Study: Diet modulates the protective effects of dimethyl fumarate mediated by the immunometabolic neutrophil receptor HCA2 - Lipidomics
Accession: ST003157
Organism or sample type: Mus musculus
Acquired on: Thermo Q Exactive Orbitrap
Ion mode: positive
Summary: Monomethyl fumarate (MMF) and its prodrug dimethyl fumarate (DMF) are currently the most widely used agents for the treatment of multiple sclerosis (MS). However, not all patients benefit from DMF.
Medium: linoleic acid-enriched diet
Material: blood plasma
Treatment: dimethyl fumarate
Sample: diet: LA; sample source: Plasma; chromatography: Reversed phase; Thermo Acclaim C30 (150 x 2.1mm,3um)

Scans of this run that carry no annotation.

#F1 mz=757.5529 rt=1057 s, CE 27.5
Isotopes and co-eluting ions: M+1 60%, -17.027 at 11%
MZ = [57.071, 71.086, 90.977, 91.951, 95.086, 109.102, 183.175, 211.207, 264.113, 336.804, 358.740, 439.381, 461.363, 467.411, 489.393, 677.994, 689.571, 719.296];
i = [3, 3, 9, 8, 3, 3, 5, 3, 2, 2, 2, 14, 12, 20, 23, 2, 100, 3];

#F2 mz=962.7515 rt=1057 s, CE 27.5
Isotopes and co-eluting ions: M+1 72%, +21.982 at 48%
MZ = [90.977, 91.949, 95.086, 158.965, 226.952, 279.269, 282.280];
i = [4, 8, 3, 5, 5, 3, 100];

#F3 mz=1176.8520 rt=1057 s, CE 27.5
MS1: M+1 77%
MZ = [86.097, 91.953, 125.000, 184.074, 296.778, 1106.507];
i = [9, 7, 6, 100, 3, 3];

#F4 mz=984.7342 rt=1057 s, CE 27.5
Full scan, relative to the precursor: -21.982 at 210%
MZ = [90.977, 90.996, 91.950, 120.966, 138.057, 203.805, 282.279, 351.004, 354.889, 388.712, 388.765, 402.241, 463.218, 605.487, 606.328, 703.471];
i = [17, 15, 56, 100, 17, 17, 17, 18, 16, 17, 18, 53, 20, 28, 20, 48];

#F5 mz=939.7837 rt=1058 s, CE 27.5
MZ = [71.068, 86.097, 91.951, 159.095, 184.074, 330.155, 378.451, 469.436, 924.716];
i = [2, 7, 13, 3, 100, 3, 3, 3, 3];

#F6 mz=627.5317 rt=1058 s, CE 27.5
MZ = [57.070, 67.054, 71.086, 81.070, 85.924, 91.948, 91.953, 95.086, 97.906, 119.087, 275.864, 285.690, 341.306];
i = [55, 45, 52, 29, 28, 58, 100, 56, 33, 29, 36, 35, 56];

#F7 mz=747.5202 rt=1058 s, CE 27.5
MZ = [80.948, 91.949, 112.851, 114.890, 292.110, 318.138, 489.393, 689.575];
i = [100, 15, 5, 4, 5, 5, 5, 23];

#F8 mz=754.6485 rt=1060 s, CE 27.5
MZ = [88.076, 91.949, 91.954, 93.108, 184.074, 188.945, 194.188, 258.867];
i = [91, 100, 68, 37, 67, 39, 39, 54];

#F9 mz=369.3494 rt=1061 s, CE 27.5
MZ = [83.086, 91.950, 98.905, 109.102, 290.244, 369.351];
i = [16, 30, 15, 20, 22, 100];

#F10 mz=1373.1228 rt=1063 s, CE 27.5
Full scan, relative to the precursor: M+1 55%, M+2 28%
MZ = [117.921, 359.972, 383.911, 885.774];
i = [75, 97, 100, 89];

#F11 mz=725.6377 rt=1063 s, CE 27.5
MZ = [91.953, 150.831, 165.113, 165.805, 214.136, 280.170, 688.187];
i = [100, 19, 16, 14, 18, 16, 19];

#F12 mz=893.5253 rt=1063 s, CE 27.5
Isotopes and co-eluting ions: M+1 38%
MZ = [90.977, 91.953, 158.965, 226.952, 599.025, 891.997];
i = [100, 38, 87, 14, 13, 14];

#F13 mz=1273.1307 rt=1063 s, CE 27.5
MZ = [91.949, 107.945, 131.881, 151.876, 213.016, 345.086, 429.846, 489.391, 561.215, 605.545, 606.557, 621.086, 689.574, 690.577, 991.219];
i = [29, 15, 15, 15, 20, 16, 17, 23, 17, 24, 25, 19, 81, 100, 18];

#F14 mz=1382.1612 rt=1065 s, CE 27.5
MZ = [183.175, 411.349, 433.330, 439.380, 461.361, 467.410, 489.394, 493.425, 515.409, 521.457, 543.441, 689.571, 715.587];
i = [3, 7, 8, 5, 8, 7, 8, 8, 11, 5, 6, 51, 100];

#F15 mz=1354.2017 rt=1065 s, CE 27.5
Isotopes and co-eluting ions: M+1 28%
MZ = [95.086, 106.116, 109.102, 117.040, 139.094, 183.175, 392.094, 411.351, 412.351, 439.379, 440.382, 441.386, 447.865, 467.412, 468.413, 469.416, 495.440, 496.446, 497.450, 661.636, 716.583, 790.246];
i = [27, 9, 16, 8, 8, 19, 8, 17, 17, 41, 46, 22, 11, 74, 100, 49, 10, 16, 10, 10, 9, 9];

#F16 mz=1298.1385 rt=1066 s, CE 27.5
MZ = [91.948, 91.953, 161.818, 182.061, 199.800, 268.334, 439.380, 461.361, 467.410, 489.395, 631.561, 632.571, 689.570, 690.577, 715.583, 716.591, 717.190, 779.556];
i = [17, 30, 10, 10, 9, 13, 21, 10, 15, 11, 55, 77, 89, 100, 38, 56, 11, 11];

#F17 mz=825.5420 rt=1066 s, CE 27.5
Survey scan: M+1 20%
MZ = [91.950, 284.990, 388.443, 450.881, 616.115, 667.012];
i = [100, 27, 25, 28, 30, 31];

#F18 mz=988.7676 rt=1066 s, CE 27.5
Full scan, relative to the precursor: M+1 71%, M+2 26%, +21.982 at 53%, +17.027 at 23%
MZ = [90.977, 91.953, 170.927, 171.062, 184.074, 226.952, 280.266, 282.280, 308.296, 832.061, 902.364];
i = [14, 71, 10, 12, 15, 18, 17, 100, 98, 12, 13];

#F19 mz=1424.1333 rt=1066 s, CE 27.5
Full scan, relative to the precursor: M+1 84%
MZ = [178.981, 275.992, 343.958, 498.473, 598.944, 689.573, 894.684, 1029.367, 1059.944];
i = [18, 21, 19, 17, 19, 100, 19, 23, 23];

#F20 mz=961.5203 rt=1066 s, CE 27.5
MZ = [90.977, 91.948, 91.955, 158.965, 158.976, 226.953, 496.728, 499.274, 646.155];
i = [56, 53, 50, 100, 19, 94, 22, 19, 20];

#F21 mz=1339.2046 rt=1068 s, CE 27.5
MZ = [255.205, 332.834, 467.424, 601.807, 672.523, 672.628, 689.574, 708.153, 1125.827, 1320.928];
i = [4, 5, 4, 4, 6, 100, 21, 5, 5, 5];

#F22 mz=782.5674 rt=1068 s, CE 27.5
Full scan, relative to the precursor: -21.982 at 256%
MZ = [58.066, 62.995, 86.097, 91.952, 94.856, 146.983, 184.074, 338.757, 705.052];
i = [4, 4, 6, 24, 6, 7, 100, 4, 5];

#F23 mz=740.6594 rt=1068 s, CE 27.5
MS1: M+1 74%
MZ = [57.070, 64.954, 65.887, 74.060, 74.097, 81.070, 95.086, 96.089, 109.102, 183.176, 184.179, 333.152, 439.378, 441.382, 442.393, 461.363, 519.444, 521.450, 522.456, 541.420];
i = [80, 35, 39, 46, 60, 65, 100, 57, 68, 82, 63, 45, 53, 47, 66, 57, 75, 56, 52, 54];

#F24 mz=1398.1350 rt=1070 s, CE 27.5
MZ = [162.248, 407.734, 510.611];
i = [79, 100, 84];

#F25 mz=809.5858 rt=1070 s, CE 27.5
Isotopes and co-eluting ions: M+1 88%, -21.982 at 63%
MZ = [91.949, 91.955, 184.074, 300.712, 415.027, 519.441, 566.349, 624.317, 741.604];
i = [58, 36, 93, 18, 18, 30, 19, 17, 100];

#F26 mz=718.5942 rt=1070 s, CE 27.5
MZ = [91.950, 91.955, 97.122, 242.973, 320.215, 329.359, 539.649, 640.724, 718.592];
i = [71, 26, 21, 26, 27, 22, 30, 30, 100];

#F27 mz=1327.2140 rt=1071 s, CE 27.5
MZ = [91.948, 91.953, 253.920, 568.443, 660.629, 689.574, 741.603, 742.597, 743.604, 1199.598];
i = [16, 44, 18, 15, 100, 31, 29, 57, 34, 15];

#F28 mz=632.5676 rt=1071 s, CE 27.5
MZ = [91.952, 252.269, 264.269, 282.280, 632.567];
i = [4, 11, 100, 14, 3];

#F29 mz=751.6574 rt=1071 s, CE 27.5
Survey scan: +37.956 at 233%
MZ = [62.886, 91.949, 119.973, 144.870, 146.810, 172.127, 335.232, 422.175];
i = [28, 100, 35, 35, 39, 42, 36, 43];

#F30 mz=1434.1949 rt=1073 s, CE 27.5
MZ = [102.023, 163.850, 183.175, 230.042, 439.379, 461.360, 493.429, 515.405, 519.441, 521.459, 541.425, 551.850, 715.468, 715.586, 741.603, 767.615, 846.636, 849.494, 1297.977];
i = [2, 2, 5, 2, 7, 6, 3, 4, 10, 4, 17, 2, 4, 46, 100, 2, 2, 2, 3];

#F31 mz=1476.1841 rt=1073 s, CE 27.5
MZ = [101.872, 103.177, 788.850, 1036.406];
i = [75, 75, 86, 100];

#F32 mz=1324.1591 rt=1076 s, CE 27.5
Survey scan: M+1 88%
MZ = [91.950, 132.129, 145.817, 250.802, 375.357, 541.423, 605.546, 672.631, 673.632, 674.636, 741.601];
i = [28, 9, 8, 9, 9, 14, 10, 43, 61, 28, 100];

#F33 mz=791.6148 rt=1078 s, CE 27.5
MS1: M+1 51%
MZ = [66.052, 69.909, 91.948, 91.954, 109.101, 123.034, 183.176, 184.074, 327.125, 341.041, 349.129, 439.379, 461.358, 529.021, 569.456, 591.438, 751.930, 791.617];
i = [9, 11, 23, 22, 16, 10, 12, 21, 11, 10, 11, 29, 24, 11, 25, 43, 13, 100];

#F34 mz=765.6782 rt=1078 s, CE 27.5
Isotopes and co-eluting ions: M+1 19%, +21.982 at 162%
MZ = [91.948, 91.954, 97.937, 256.994, 292.252, 436.853, 691.254];
i = [66, 100, 25, 27, 30, 29, 32];

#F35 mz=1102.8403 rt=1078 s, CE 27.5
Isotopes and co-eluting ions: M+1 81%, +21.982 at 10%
MZ = [86.097, 91.948, 91.954, 102.928, 175.054, 184.074, 378.307, 700.194];
i = [7, 7, 9, 3, 4, 100, 4, 4];

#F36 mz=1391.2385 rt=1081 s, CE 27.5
MZ = [439.380, 461.361, 519.440, 541.426, 672.628, 741.603];
i = [4, 4, 4, 7, 100, 65];

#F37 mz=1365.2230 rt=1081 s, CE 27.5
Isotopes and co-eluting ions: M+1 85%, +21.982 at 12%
MZ = [240.840, 510.893, 672.629, 715.585, 1238.176];
i = [5, 5, 100, 25, 6];

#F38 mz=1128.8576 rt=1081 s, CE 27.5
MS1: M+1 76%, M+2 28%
MZ = [86.097, 91.953, 102.911, 125.000, 184.074, 210.191, 215.905, 281.117, 346.344, 789.604, 887.567];
i = [7, 18, 4, 6, 100, 5, 5, 5, 6, 6, 6];

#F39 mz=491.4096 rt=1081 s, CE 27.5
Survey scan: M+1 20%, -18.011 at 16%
MZ = [57.070, 81.070, 88.940, 91.950, 95.086, 279.949, 318.096, 451.982, 465.009, 489.072];
i = [35, 84, 37, 100, 74, 43, 49, 46, 49, 57];

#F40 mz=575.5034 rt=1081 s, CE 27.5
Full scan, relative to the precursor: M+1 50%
MZ = [67.055, 81.070, 91.950, 91.954, 95.086, 113.054, 143.168, 287.308, 575.503];
i = [53, 78, 100, 56, 69, 50, 52, 51, 59];

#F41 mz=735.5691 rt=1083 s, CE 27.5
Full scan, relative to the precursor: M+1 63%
MZ = [91.950, 137.901, 153.051, 293.008, 349.216, 367.227, 410.731, 735.569];
i = [51, 13, 14, 13, 76, 82, 14, 100];

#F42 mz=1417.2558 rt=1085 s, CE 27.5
MZ = [221.034, 434.789, 672.629, 767.619, 1158.492];
i = [14, 12, 83, 100, 16];

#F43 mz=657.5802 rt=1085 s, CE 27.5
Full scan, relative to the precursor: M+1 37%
MZ = [50.934, 72.079, 91.947, 91.953, 440.382, 650.258, 657.579];
i = [15, 14, 16, 51, 24, 19, 100];

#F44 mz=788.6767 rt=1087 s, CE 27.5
MZ = [67.055, 71.086, 81.070, 86.097, 91.949, 95.086, 184.074, 185.078, 491.411, 599.505];
i = [2, 2, 5, 3, 5, 3, 100, 2, 8, 2];

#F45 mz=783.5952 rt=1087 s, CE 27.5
MZ = [81.001, 91.951, 184.074, 316.670, 427.231, 695.942];
i = [12, 59, 100, 14, 16, 14];

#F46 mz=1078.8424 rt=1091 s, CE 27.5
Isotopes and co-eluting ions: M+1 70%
MZ = [86.097, 91.949, 114.954, 174.818, 184.074, 191.174, 202.207, 276.290, 364.731, 707.505, 809.356, 1057.385];
i = [7, 19, 5, 4, 100, 5, 5, 5, 6, 5, 7, 6];

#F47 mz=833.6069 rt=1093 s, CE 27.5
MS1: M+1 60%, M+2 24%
MZ = [91.953, 184.074, 385.324, 493.342, 743.007];
i = [100, 71, 31, 30, 35];

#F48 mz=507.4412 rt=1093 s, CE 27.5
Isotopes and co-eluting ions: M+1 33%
MZ = [57.070, 69.070, 71.086, 73.891, 81.070, 83.085, 85.102, 91.888, 91.950, 91.955, 95.086, 97.102, 109.102, 183.175, 191.036, 227.918, 251.820, 507.440];
i = [80, 36, 46, 26, 31, 46, 43, 25, 53, 35, 80, 40, 44, 27, 26, 27, 30, 100];

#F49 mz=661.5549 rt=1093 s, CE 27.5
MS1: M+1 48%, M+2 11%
MZ = [91.949, 91.955, 293.209, 661.554];
i = [26, 19, 100, 96];

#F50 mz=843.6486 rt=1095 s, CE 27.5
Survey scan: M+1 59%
MZ = [86.097, 91.951, 184.074, 345.943, 441.531, 483.358, 493.429, 593.819, 604.188, 610.252, 761.011, 843.650];
i = [3, 16, 100, 3, 3, 3, 4, 3, 4, 3, 3, 16];

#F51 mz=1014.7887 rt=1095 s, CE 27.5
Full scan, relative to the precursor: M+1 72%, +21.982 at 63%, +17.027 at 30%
MZ = [91.948, 91.954, 118.977, 171.029, 184.074, 202.052, 282.280, 310.311, 329.789, 339.761, 357.966, 534.531, 996.631];
i = [13, 15, 5, 6, 20, 6, 100, 71, 6, 7, 5, 7, 8];

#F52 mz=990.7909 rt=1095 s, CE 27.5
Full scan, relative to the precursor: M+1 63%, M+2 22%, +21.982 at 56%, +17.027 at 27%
MZ = [91.950, 91.954, 235.162, 282.280, 512.135, 517.619, 688.836, 892.102];
i = [7, 6, 5, 100, 6, 6, 5, 7];

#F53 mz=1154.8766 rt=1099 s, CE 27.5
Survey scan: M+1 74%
MZ = [86.097, 91.949, 91.955, 184.074, 202.237, 281.699, 301.099, 370.026, 413.961, 425.365, 443.738, 474.998, 506.740, 686.445, 828.539, 1041.865];
i = [7, 19, 10, 100, 7, 6, 6, 5, 7, 7, 6, 8, 7, 7, 7, 7];

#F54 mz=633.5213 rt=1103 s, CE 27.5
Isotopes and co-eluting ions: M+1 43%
MZ = [64.907, 65.987, 91.950, 225.828, 264.269, 265.178, 265.273, 430.419, 570.660, 633.521];
i = [10, 11, 41, 13, 26, 100, 17, 14, 14, 46];

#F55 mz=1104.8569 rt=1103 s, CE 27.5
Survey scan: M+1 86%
MZ = [86.097, 91.948, 91.953, 95.883, 184.074, 261.845, 363.229];
i = [7, 10, 19, 5, 100, 6, 6];

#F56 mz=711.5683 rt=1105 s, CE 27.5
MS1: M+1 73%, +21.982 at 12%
MZ = [69.889, 82.066, 91.948, 91.953, 312.695, 325.215, 343.226, 440.381, 591.207, 630.110, 711.575];
i = [16, 16, 31, 59, 20, 43, 100, 20, 19, 22, 97];

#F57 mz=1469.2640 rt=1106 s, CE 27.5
MZ = [204.772, 297.104, 397.241, 674.641, 675.645, 684.446, 705.001, 817.613, 818.613, 1030.539, 1052.008];
i = [21, 22, 26, 63, 33, 29, 22, 84, 100, 27, 27];

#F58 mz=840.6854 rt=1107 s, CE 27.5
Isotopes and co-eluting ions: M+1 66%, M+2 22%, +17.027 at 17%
MZ = [65.903, 85.101, 91.953, 171.895, 197.081];
i = [25, 33, 100, 26, 69];

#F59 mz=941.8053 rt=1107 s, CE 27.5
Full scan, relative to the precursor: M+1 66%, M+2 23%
MZ = [86.097, 91.953, 184.074];
i = [6, 8, 100];

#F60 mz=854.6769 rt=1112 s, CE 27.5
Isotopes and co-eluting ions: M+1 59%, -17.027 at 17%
MZ = [60.056, 91.948, 91.954, 184.074, 614.613];
i = [62, 58, 100, 60, 36];

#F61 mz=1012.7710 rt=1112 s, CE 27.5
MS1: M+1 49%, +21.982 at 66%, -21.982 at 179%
MZ = [91.949, 120.967, 197.136, 261.839, 402.241, 463.224, 466.390, 555.502, 633.526, 731.498];
i = [51, 95, 25, 21, 100, 44, 26, 26, 36, 49];

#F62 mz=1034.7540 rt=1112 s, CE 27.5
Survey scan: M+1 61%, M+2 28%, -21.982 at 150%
MZ = [91.953, 431.851, 753.481, 1034.755];
i = [39, 13, 16, 100];

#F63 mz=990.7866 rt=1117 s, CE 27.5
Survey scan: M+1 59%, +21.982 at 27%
MZ = [90.093, 90.977, 91.948, 91.954, 158.965, 226.952, 282.280, 310.312, 331.175, 730.746, 872.666];
i = [3, 7, 7, 7, 12, 16, 100, 16, 4, 4, 4];
